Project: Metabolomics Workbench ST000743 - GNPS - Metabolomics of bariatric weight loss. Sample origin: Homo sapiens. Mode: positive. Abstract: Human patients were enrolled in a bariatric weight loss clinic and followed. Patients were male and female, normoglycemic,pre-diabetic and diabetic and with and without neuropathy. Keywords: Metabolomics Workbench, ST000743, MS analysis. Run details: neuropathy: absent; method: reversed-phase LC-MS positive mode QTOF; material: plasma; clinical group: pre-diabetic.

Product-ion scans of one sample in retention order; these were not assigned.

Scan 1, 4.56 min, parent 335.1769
strong (>30%): 271.2085 335.1789
medium (5-30%): 159.0772 215.1431 223.0531 243.1823 256.9546 279.1116 281.1349 283.1490
weak (<5%): 57.0732 59.0624 121.0999 128.9583 149.0229 171.0292 175.0301 183.0236 193.0399 197.1318 213.1721 243.1679 256.9772 269.1956 271.2306 277.1392 277.1632 307.1724

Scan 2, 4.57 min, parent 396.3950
strong (>30%): 59.0620 396.3937
medium (5-30%): 118.1194 295.1892 379.3505 379.3615
weak (<5%): 111.1066 118.0823 218.0613

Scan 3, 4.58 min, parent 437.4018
strong (>30%): 261.0445 377.1270 392.2902 420.1707 420.3210
medium (5-30%): 85.1016 88.1143 149.0244 150.0251 217.0518 279.0603 280.1649 349.3102 350.3431 377.2956 402.3730 419.3842 419.4044
weak (<5%): 59.0637 85.1152 127.1459 148.1266 167.0317 235.0625 235.0733 294.1799 307.2788

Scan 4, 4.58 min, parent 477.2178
strong (>30%): 335.1778 361.0958 417.1603
medium (5-30%): 215.1418 223.0506 271.2049 279.1142 305.0317 477.2175
weak (<5%): 193.0413 213.1625 243.1722

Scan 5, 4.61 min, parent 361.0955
strong (>30%): 301.1426 361.0949
medium (5-30%): 91.0557 159.0788 163.0719 163.0811 164.0718 215.1401 223.0453 229.0079 240.9870 279.1040 301.1547 305.0298 343.2230 344.1598
weak (<5%): 57.0712 59.0608 106.0357 131.0913 147.0135 241.0671

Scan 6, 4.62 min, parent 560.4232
strong (>30%): 560.4271
medium (5-30%): 88.1122 542.4886
weak (<5%): 151.1117 477.0095 524.4794

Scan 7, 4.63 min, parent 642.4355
strong (>30%): 625.3242
medium (5-30%): 385.2952 487.3449 505.3573 512.1938 513.1948 569.2598 625.4129 642.4391
weak (<5%): 119.0849 239.2386 511.1997 568.2639 624.3338

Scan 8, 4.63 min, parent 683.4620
strong (>30%): 623.3199
medium (5-30%): 510.1871 511.1921 566.2572 567.2559 622.3155
weak (<5%): 336.1823 454.1287 455.1305 509.1868 621.3145

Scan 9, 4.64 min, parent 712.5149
strong (>30%): 88.1134 509.1854 621.3163 623.3182 644.3008 694.3792
medium (5-30%): 89.1160 184.0747 565.2376 621.3348 643.2997 677.5005 695.3889 695.5368

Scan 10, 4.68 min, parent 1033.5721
strong (>30%): 413.2666 643.2938 1033.5741

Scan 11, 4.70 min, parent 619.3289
strong (>30%): 565.2620

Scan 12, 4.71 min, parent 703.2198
strong (>30%): 643.2945 703.2171
medium (5-30%): 341.0210 355.0715 356.0694 371.1014 372.1072 429.0927 430.0897 446.1205 644.2984 668.1780
weak (<5%): 184.0748 223.0645 281.0534 282.0512 342.0190 445.1182 645.2984

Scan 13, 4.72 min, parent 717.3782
strong (>30%): 717.3791
medium (5-30%): 97.0762 184.0746
weak (<5%): 96.9174 104.1082 124.9966 519.4991 555.5209 621.2979 621.3198 622.2930 643.2898 643.3417 659.2624 681.5568

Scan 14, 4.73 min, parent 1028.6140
strong (>30%): 621.3118 638.3376
medium (5-30%): 565.2515 1028.6135
weak (<5%): 509.1833

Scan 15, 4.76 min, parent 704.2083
strong (>30%): 644.2968 704.2159
medium (5-30%): 223.0643 341.0219 343.0162 355.0719 356.0670 357.0693 371.1025 372.1038 373.0980 429.0887 431.0887 445.1223 446.1190 447.1193 643.2942 669.1835
weak (<5%): 267.0020 281.0538 283.0442 297.0826 342.0186 430.0810 430.1013 521.1391 645.2980 653.1492

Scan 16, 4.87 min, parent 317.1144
strong (>30%): 317.1175
medium (5-30%): 256.9662
weak (<5%): 98.9730 257.2711 298.9252 300.1698 300.2040

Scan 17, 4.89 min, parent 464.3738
strong (>30%): 74.0977 464.3791
weak (<5%): 88.1124 149.0209 391.2728 429.3803 446.3609 446.3833 447.3246

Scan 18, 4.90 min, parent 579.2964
strong (>30%): 301.1426
medium (5-30%): 562.4929 579.2908
weak (<5%): 526.4566 544.4844 561.4662

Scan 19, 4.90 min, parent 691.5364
strong (>30%): 301.1416 413.2665
medium (5-30%): 184.0721 691.5403

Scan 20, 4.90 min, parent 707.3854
strong (>30%): 429.2390 707.3939
medium (5-30%): 317.1134 545.5051 621.2994 621.3264 647.2331
weak (<5%): 59.0625 86.0754 184.0702 429.3720

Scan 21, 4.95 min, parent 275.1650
strong (>30%): 128.9555 154.9759 168.9466 256.9662
medium (5-30%): 113.9494 154.9942 173.0114 257.1669 257.2665

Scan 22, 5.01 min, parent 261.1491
strong (>30%): 98.9745 99.9782 140.0022 159.0307 160.0331 201.0603
medium (5-30%): 99.9857 141.0395 159.0018 160.0018 160.0098 219.0989 220.0600 220.0851 244.1999
weak (<5%): 54.9889

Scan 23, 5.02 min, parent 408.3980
strong (>30%): 149.0230 391.2857
medium (5-30%): 167.0338 279.1601
weak (<5%): 71.0862 113.1324 261.1475 408.3926

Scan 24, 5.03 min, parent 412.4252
strong (>30%): 59.0630 395.3856 412.4220
medium (5-30%): 83.0847 88.1152 297.2813 395.2919 395.4152
weak (<5%): 55.0567 109.1043 137.1349 359.3909 377.3060 377.3266 377.3759

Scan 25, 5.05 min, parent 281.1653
strong (>30%): 149.0232 150.0268 151.0278
medium (5-30%): 122.0318 206.0889 207.0901 281.1651
weak (<5%): 121.0277 123.0346 205.0888

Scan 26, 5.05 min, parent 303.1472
strong (>30%): 303.1466
medium (5-30%): 285.1653
weak (<5%): 59.0624 98.9730 169.1032

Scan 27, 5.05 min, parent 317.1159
strong (>30%): 317.1148
medium (5-30%): 98.9745 256.9662
weak (<5%): 88.1133 300.1790

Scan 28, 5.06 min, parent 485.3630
strong (>30%): 485.3610
medium (5-30%): 59.0612 432.4197 436.4028 468.4379
weak (<5%): 71.0656 88.1102

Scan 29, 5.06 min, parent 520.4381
strong (>30%): 88.1139 520.4318
medium (5-30%): 133.0822 377.0835 503.3199 503.3604
weak (<5%): 59.0671 102.1280 129.1004 184.0794

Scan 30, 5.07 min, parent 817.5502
strong (>30%): 688.3975 817.5524
medium (5-30%): 219.1745 576.2744 632.3380 713.4880 744.4616
weak (<5%): 163.1113 364.1837 470.2283 475.2658 503.3013 638.4644 670.3790 675.5356 697.5121 697.5346 698.5331 757.4990 757.5551 759.5565 759.5908 800.5058 800.5399
